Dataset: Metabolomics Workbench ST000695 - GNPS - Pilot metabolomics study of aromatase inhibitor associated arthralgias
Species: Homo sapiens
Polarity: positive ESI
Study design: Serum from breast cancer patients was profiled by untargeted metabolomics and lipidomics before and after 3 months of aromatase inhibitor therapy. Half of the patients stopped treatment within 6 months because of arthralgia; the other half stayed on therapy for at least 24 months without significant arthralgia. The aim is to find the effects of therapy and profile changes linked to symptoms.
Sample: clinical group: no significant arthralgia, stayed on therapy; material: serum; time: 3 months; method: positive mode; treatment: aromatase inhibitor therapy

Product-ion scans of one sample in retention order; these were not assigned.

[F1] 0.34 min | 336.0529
below 10%: m/z 105.0848, 124.0371, 141.0585, 194.0530, 230.0326, 256.0845, 283.0390
10-50%: m/z 71.0343, 88.0587
above 50% of base peak: m/z 177.0332

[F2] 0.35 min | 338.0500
below 10%: m/z 73.0358, 90.0619, 105.0906, 107.0873, 124.0390, 141.0653, 194.0708, 196.0651, 230.0462, 232.0448, 283.0489
10-50%: m/z 71.0385, 88.0643, 285.0468
above 50% of base peak: m/z 177.0434, 179.0404

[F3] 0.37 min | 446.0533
below 10%: m/z 103.0395, 196.0687, 198.0618, 230.0393, 232.0483, 283.0543, 429.3600, 437.2613
10-50%: m/z 88.0634, 181.0360, 338.0486, 428.8879, 437.2347
above 50% of base peak: m/z 177.0418, 179.0417, 285.0458, 287.0440, 340.0476

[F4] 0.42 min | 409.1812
below 10%: m/z 138.9364, 176.8763, 210.8724, 212.8398, 212.9721, 226.9894, 234.9173, 236.9182, 251.0230, 310.9322, 348.9947
10-50%: m/z 112.8954, 114.8935, 136.9405, 212.8688, 308.8523
above 50% of base peak: m/z 310.8476, 409.1864

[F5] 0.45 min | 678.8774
10-50%: m/z 136.9394, 218.9417, 234.9213, 316.9214, 318.9138, 332.8879, 334.8960, 340.8777, 480.9209, 482.9115, 482.9254, 578.8901, 580.9376, 661.4544
above 50% of base peak: m/z 580.7291, 580.8939, 618.8506, 678.8823

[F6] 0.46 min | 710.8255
10-50%: m/z 136.9417, 218.9421, 234.9109, 332.8869, 334.8868, 356.8527, 416.8900, 514.8095, 530.8459, 552.8061, 612.7951, 612.8712
above 50% of base peak: m/z 176.8739, 316.9150, 454.8329, 512.8780, 514.8696, 612.8439

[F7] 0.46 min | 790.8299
10-50%: m/z 136.9390, 218.9435, 234.9160, 300.9392, 496.8925, 512.8601, 512.8831, 594.8958, 610.8458, 610.8643, 692.8343, 692.8621, 741.4347, 790.8391
above 50% of base peak: m/z 316.9195, 332.8994, 414.9009, 594.8758

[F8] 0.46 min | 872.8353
10-50%: m/z 234.9153, 578.7336, 578.8848, 594.8769, 692.8436, 739.3149, 774.8602
above 50% of base peak: m/z 316.9205, 480.9193, 496.8933, 496.9145, 872.8405

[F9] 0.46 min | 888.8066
10-50%: m/z 234.9136, 332.8879, 496.8146, 512.8660, 610.8636, 692.8807, 858.7028
above 50% of base peak: m/z 888.7983

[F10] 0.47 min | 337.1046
below 10%: m/z 59.0624, 94.9258, 136.9750, 138.9388, 140.9384, 176.8785, 178.8742, 194.9047, 238.9173, 239.0065, 254.9641, 255.0639, 255.1027, 292.8823
above 50% of base peak: m/z 337.1053

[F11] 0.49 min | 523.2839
below 10%: m/z 130.0399, 133.0856, 451.9666
above 50% of base peak: m/z 523.2895

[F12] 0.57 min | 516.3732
below 10%: m/z 113.1100, 159.1413, 177.1144
10-50%: m/z 133.0828, 409.1795, 410.1681
above 50% of base peak: m/z 499.3430, 516.3664

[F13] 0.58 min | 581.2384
below 10%: m/z 134.9765, 152.9883, 195.1541, 225.0985, 241.0952, 253.0932, 255.1067, 295.1056, 295.1210, 297.1271, 572.9143
10-50%: m/z 116.9687, 283.1089
above 50% of base peak: m/z 195.0358

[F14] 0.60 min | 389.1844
below 10%: m/z 79.0647, 93.0754, 94.0734, 119.0464, 121.0644, 123.0931, 134.9772, 371.0535, 371.0725
10-50%: m/z 105.0703, 106.0715, 116.9672
above 50% of base peak: m/z 195.0362

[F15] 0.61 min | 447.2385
below 10%: m/z 60.0624, 105.0673, 106.0722, 116.9690, 119.0895, 195.0355, 224.0974, 430.1858, 430.2010
10-50%: m/z 59.0625
above 50% of base peak: m/z 447.2371

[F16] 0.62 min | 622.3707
below 10%: m/z 121.0639, 404.1965
10-50%: m/z 267.1154, 404.2160, 415.2188
above 50% of base peak: m/z 219.1733, 387.1822, 622.3733

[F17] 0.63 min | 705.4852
below 10%: m/z 177.1116, 438.1971, 454.1649
10-50%: m/z 645.2051
above 50% of base peak: m/z 705.4890

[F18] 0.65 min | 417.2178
below 10%: m/z 91.0554, 107.0862, 117.0713, 118.0759, 121.9257, 133.0671, 134.0655, 135.0818, 136.0819, 147.0663, 281.1422, 283.1446, 295.1221, 400.2735
10-50%: m/z 120.0903, 121.0937
above 50% of base peak: m/z 119.0876, 417.2186

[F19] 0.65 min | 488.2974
below 10%: m/z 119.0853, 119.0921, 415.2208, 435.3433
10-50%: m/z 74.0991, 415.2043
above 50% of base peak: m/z 488.3045

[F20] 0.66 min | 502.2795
below 10%: m/z 88.0939, 281.1357
10-50%: m/z 88.0769, 119.0878, 415.2108
above 50% of base peak: m/z 502.2836

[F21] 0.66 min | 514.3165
below 10%: m/z 55.0581, 83.0874, 119.0869, 135.0824, 281.1371, 295.1169, 397.2101, 454.1667, 512.6625
10-50%: m/z 100.1142, 415.2114
above 50% of base peak: m/z 514.3170

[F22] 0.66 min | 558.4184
below 10%: m/z 59.0533, 117.0926, 144.1762, 175.1226, 175.1378, 203.1650, 233.1737, 286.1455, 286.1670, 291.0509, 291.2140, 309.2352, 364.1227, 407.3109, 541.4176
10-50%: m/z 498.2145, 541.3896
above 50% of base peak: m/z 558.4208

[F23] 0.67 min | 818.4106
below 10%: m/z 105.0738, 135.0800, 281.1350, 295.1106, 387.1813, 397.2006, 404.2111, 454.1723
10-50%: m/z 119.0871, 432.2364, 818.4008
above 50% of base peak: m/z 415.2092

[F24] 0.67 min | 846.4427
below 10%: m/z 135.0818, 281.1395, 295.1188, 397.2012, 413.8834
10-50%: m/z 119.0870, 432.2370, 846.4372
above 50% of base peak: m/z 415.2103

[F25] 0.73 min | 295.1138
below 10%: m/z 79.0588, 105.0655, 116.9703, 201.0430, 222.1122, 237.0889
10-50%: m/z 97.0281, 193.9212, 195.0336, 221.1185, 237.0787
above 50% of base peak: m/z 133.0649

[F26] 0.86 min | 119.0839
below 10%: m/z 51.0307, 58.0676, 59.0524, 59.0644, 78.0474, 78.0514, 79.0566, 93.0742, 102.0514
10-50%: m/z 51.0268, 60.0479, 65.0416, 103.0561, 104.0637, 115.0524, 117.0722
above 50% of base peak: m/z 77.0416, 91.0567

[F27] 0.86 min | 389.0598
below 10%: m/z 134.9796, 152.9894, 275.2456, 311.0083, 316.1388, 372.1838
10-50%: m/z 116.9687, 371.0583
above 50% of base peak: m/z 195.0366

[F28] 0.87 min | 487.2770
below 10%: m/z 195.0397
10-50%: m/z 59.0637
above 50% of base peak: m/z 487.2816

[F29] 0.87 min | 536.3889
below 10%: m/z 103.0767, 122.0828, 133.0901, 145.1244, 159.1385, 282.0266, 299.0336, 395.1232, 438.1973, 453.1544, 454.1940, 503.1148
10-50%: m/z 281.0517, 454.1693, 476.1516, 519.2281, 527.8757
above 50% of base peak: m/z 536.3947

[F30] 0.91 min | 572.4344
below 10%: m/z 59.0518, 103.0761, 115.1116, 145.1228, 147.1026, 159.1389, 173.1546, 203.1678, 205.1424, 217.1798, 231.1989, 261.2054, 319.2425, 453.1628, 537.4196
10-50%: m/z 513.1829, 555.4144
above 50% of base peak: m/z 572.4388

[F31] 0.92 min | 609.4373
below 10%: m/z 116.9684, 134.9781, 152.9904, 159.1404, 415.2176, 437.1901, 600.9259
10-50%: m/z 609.4413
above 50% of base peak: m/z 195.0359

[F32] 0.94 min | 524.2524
below 10%: m/z 339.0362, 377.0939, 387.1927, 433.1550, 450.1582, 507.2270, 524.2529
10-50%: m/z 331.1320, 395.1030
above 50% of base peak: m/z 451.1646

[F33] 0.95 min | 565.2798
below 10%: m/z 59.0639, 133.0881, 145.1209, 147.1040, 189.1505, 191.1272, 195.0346, 203.1679, 337.0288, 371.0540, 407.1762, 449.1574, 451.1742, 505.1143, 505.3348, 556.8983
10-50%: m/z 509.2216
above 50% of base peak: m/z 565.2812

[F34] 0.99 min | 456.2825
below 10%: m/z 60.0703, 223.1656, 397.1198
10-50%: m/z 156.1425, 189.1052, 203.1479, 279.2479, 344.9351, 385.3121, 439.3350
above 50% of base peak: m/z 59.0636, 403.3115

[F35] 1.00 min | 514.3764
below 10%: m/z 177.1065, 497.3648
10-50%: m/z 83.0497, 89.0626, 101.0621, 106.0118, 119.0872, 135.0890, 156.1385, 215.2029, 413.1936, 454.1752, 456.2717, 456.2841, 505.8692
above 50% of base peak: m/z 100.1131, 415.2085, 497.3760

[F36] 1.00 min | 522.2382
below 10%: m/z 147.1139, 260.9949, 447.7111, 466.1724, 505.2150
10-50%: m/z 337.0264, 393.0866, 522.2349
above 50% of base peak: m/z 449.1484

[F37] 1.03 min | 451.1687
below 10%: m/z 120.0912, 181.0256, 275.0622, 304.8707, 321.0305, 377.0912, 395.1236, 406.1449, 434.3585
10-50%: m/z 119.0871, 175.0154, 387.1862, 433.1576, 434.1634, 434.1784
above 50% of base peak: m/z 331.1317, 395.1018, 451.1661

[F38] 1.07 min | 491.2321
below 10%: m/z 59.0604, 59.0749
10-50%: m/z 59.0658
above 50% of base peak: m/z 491.2390

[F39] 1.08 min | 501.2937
below 10%: m/z 60.0612, 484.3177, 484.3643
10-50%: m/z 59.0627, 119.0852
above 50% of base peak: m/z 501.2963

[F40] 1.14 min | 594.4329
below 10%: m/z 59.0526, 87.0825, 89.0614, 101.0948, 103.0768, 115.1121, 119.0849, 147.1048, 159.1402, 161.1185, 173.1591, 177.1092, 195.0317, 205.1400, 281.1520
10-50%: m/z 577.2781, 585.9202
above 50% of base peak: m/z 594.4333

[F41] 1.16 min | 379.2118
below 10%: m/z 101.0605, 109.1066, 149.0233, 280.2372, 308.2168
10-50%: m/z 172.9464, 196.9391, 233.1945, 251.1974, 258.9638, 276.9851, 319.1157, 344.2437
above 50% of base peak: m/z 214.9518, 326.2299, 362.2603

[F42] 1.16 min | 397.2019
below 10%: m/z 57.0702, 69.0321, 135.0800, 150.0242, 216.9533, 239.0880, 262.1518, 276.9252, 276.9475, 277.0305, 287.2191
10-50%: m/z 59.0621, 149.0209, 256.9604, 337.2061
above 50% of base peak: m/z 119.0864, 263.1276, 397.2004

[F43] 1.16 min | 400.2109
below 10%: m/z 83.0483, 105.0659, 119.0824, 145.1027, 157.0976, 271.1534, 337.2001, 383.1776
10-50%: m/z 159.1172, 169.1064, 187.1134, 249.1170, 337.1833
above 50% of base peak: m/z 133.0650, 233.1173, 400.2089

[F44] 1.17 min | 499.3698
below 10%: m/z 57.0814, 59.0516, 59.0602, 59.0662, 115.1088
10-50%: m/z 101.0953, 133.0845, 159.1367, 358.9675
above 50% of base peak: m/z 499.3639

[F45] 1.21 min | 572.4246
below 10%: m/z 59.0516, 103.0786, 133.0819, 133.0949, 159.1395, 175.1371, 263.1830, 451.1588, 537.4194, 555.4252, 555.4667
10-50%: m/z 563.9120
above 50% of base peak: m/z 572.4260

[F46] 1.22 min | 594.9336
below 10%: m/z 103.0786, 116.1162, 317.1052
10-50%: m/z 159.1372, 256.9616
above 50% of base peak: m/z 594.9374

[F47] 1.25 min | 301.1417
below 10%: m/z 132.9352, 188.9953, 245.0779, 283.1673, 284.2961
10-50%: m/z 180.9820, 284.2211
above 50% of base peak: m/z 301.1414

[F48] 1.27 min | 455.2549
above 50% of base peak: m/z 59.0632

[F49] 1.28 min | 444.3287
below 10%: m/z 57.0741, 119.0843, 121.0653, 133.0846, 165.0878, 177.1167, 233.1897, 277.2236, 321.2395, 399.2385, 399.2554, 427.2020
10-50%: m/z 89.0618, 209.1130, 315.1847, 399.2142
above 50% of base peak: m/z 427.3062, 444.3331

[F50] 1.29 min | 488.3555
below 10%: m/z 89.0618, 133.0648, 133.0851, 135.0802, 233.1806, 309.1765, 379.2274, 408.3570, 425.2421, 471.2700
10-50%: m/z 119.0889, 187.1118, 249.1100, 359.2026, 415.2154, 417.3628, 471.3293
above 50% of base peak: m/z 488.3540

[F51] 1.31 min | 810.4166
below 10%: m/z 89.0655, 335.2638
10-50%: m/z 793.5313
above 50% of base peak: m/z 397.2065, 616.1769

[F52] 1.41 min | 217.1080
below 10%: m/z 57.9361, 157.9733, 176.0198, 199.0896, 199.1035
10-50%: m/z 55.0585, 83.0500, 98.9769, 101.0630, 111.0425, 115.9647, 155.0687, 173.0819
above 50% of base peak: m/z 217.1085

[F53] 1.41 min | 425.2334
10-50%: m/z 85.0323
above 50% of base peak: m/z 133.0657

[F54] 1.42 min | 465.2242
below 10%: m/z 161.0302, 448.1760, 448.2029
10-50%: m/z 233.1095, 392.1106, 405.1640
above 50% of base peak: m/z 465.2239

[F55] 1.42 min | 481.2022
below 10%: m/z 481.2401
10-50%: m/z 481.3116, 481.3431
above 50% of base peak: m/z 481.1993

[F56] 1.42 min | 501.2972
below 10%: m/z 433.1162
10-50%: m/z 59.0622
above 50% of base peak: m/z 501.2913

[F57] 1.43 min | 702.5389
below 10%: m/z 59.0556, 173.1536, 520.3501, 642.3300
10-50%: m/z 537.1926, 558.2773, 640.3005, 642.3093, 685.5010
above 50% of base peak: m/z 702.5353

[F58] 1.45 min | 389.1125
below 10%: m/z 134.9788, 149.0437, 152.9899, 207.0294, 207.0420, 223.0622, 265.0208, 281.0533, 297.0969, 389.1139
10-50%: m/z 116.9689, 371.0526
above 50% of base peak: m/z 195.0359

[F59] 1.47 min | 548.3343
below 10%: m/z 124.9966, 389.0568
10-50%: m/z 531.2045
above 50% of base peak: m/z 184.0740, 475.1286, 548.3263

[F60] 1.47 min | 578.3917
below 10%: m/z 104.1091, 241.0570, 339.0394, 451.1988, 455.1884, 479.1938, 498.4132, 533.2459, 543.3969
10-50%: m/z 184.0725, 395.1016, 451.1639, 502.3284, 561.2786, 578.3987
above 50% of base peak: m/z 520.3404
